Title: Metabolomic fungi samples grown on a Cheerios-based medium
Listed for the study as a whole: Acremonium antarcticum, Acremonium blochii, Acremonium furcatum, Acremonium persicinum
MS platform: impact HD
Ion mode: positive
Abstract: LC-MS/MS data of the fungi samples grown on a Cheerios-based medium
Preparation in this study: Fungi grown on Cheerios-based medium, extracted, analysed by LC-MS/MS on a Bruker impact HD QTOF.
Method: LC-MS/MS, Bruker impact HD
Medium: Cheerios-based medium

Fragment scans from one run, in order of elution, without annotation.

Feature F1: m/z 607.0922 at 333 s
605.4221 1.00 / 318.0665 0.52 / 285.1110 0.21 / 605.1758 0.19 / 604.1773 0.15
342.0514 0.14 / 193.0858 0.14 / 255.1180 0.12 / 123.0786 0.12 / 123.0427 0.11
303.0449 0.11 / 251.1266 0.11 / 604.3906 0.09 / 355.2845 0.09

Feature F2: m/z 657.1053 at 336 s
340.0482 1.00 / 342.0449 0.19 / 341.0519 0.19 / 181.0850 0.08 / 137.0588 0.07
251.1269 0.05 / 123.0429 0.05 / 221.1127 0.05 / 209.0823 0.05 / 255.1221 0.04
636.5961 0.04 / 358.0597 0.04 / 121.0648 0.04

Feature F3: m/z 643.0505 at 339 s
318.0668 1.00 / 320.0646 0.32 / 319.0697 0.17 / 303.0432 0.09 / 321.0670 0.06

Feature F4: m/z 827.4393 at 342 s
425.2171 1.00 / 437.2308 0.31 / 426.2197 0.28 / 415.1955 0.22 / 209.0795 0.22
223.0969 0.18 / 123.0441 0.17 / 517.2589 0.14 / 181.0844 0.13 / 237.1158 0.13
411.1644 0.12 / 295.1541 0.12 / 337.2751 0.12 / 438.2352 0.11

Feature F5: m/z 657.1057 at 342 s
340.0487 1.00 / 342.0462 0.34 / 123.0432 0.15 / 355.2846 0.14 / 341.0495 0.12
209.0768 0.11 / 237.1127 0.11 / 181.0865 0.08 / 253.1064 0.07 / 255.1217 0.07
137.0589 0.07 / 179.1072 0.07 / 197.0781 0.06 / 177.0903 0.06

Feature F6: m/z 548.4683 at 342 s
340.3590 1.00 / 322.3484 0.43 / 341.3615 0.25 / 323.3506 0.13 / 546.3054 0.11
177.0915 0.07 / 296.3315 0.06 / 123.0438 0.05 / 548.4732 0.05

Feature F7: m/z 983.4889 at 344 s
503.2418 1.00 / 504.2452 0.35 / 459.2521 0.19 / 505.2463 0.06 / 460.2548 0.06
485.2314 0.04

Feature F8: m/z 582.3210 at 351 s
580.4165 1.00 / 244.1332 0.63 / 242.1189 0.35 / 284.1040 0.25 / 216.1034 0.24
123.0432 0.20 / 243.1244 0.13 / 181.0844 0.12 / 193.0835 0.11 / 237.1091 0.11
209.0782 0.11 / 456.2869 0.10 / 97.0653 0.10 / 245.1368 0.10

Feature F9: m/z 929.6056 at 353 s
476.2991 1.00 / 474.2826 0.40 / 477.3011 0.27 / 475.2897 0.15 / 478.3043 0.05

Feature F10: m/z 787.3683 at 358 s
177.0920 1.00 / 261.1494 0.76 / 203.0709 0.76 / 184.0744 0.66 / 135.0811 0.54
245.1187 0.48 / 149.0975 0.44 / 488.3008 0.43 / 175.0764 0.37 / 297.1493 0.35
339.1612 0.35 / 529.2564 0.33 / 557.2507 0.32 / 429.2090 0.26

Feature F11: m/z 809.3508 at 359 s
809.3510 1.00 / 765.3580 0.26 / 488.3012 0.23 / 481.2931 0.21 / 766.3638 0.13
791.3386 0.13 / 721.3723 0.12 / 747.3459 0.12 / 490.3163 0.10 / 703.3650 0.09
677.3784 0.08 / 792.3409 0.08 / 489.3017 0.07 / 341.1547 0.06

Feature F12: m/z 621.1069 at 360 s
318.0667 1.00 / 320.0646 0.27 / 319.0701 0.18 / 284.1059 0.16 / 540.0067 0.08
303.0434 0.07 / 321.0676 0.04 / 477.9917 0.04
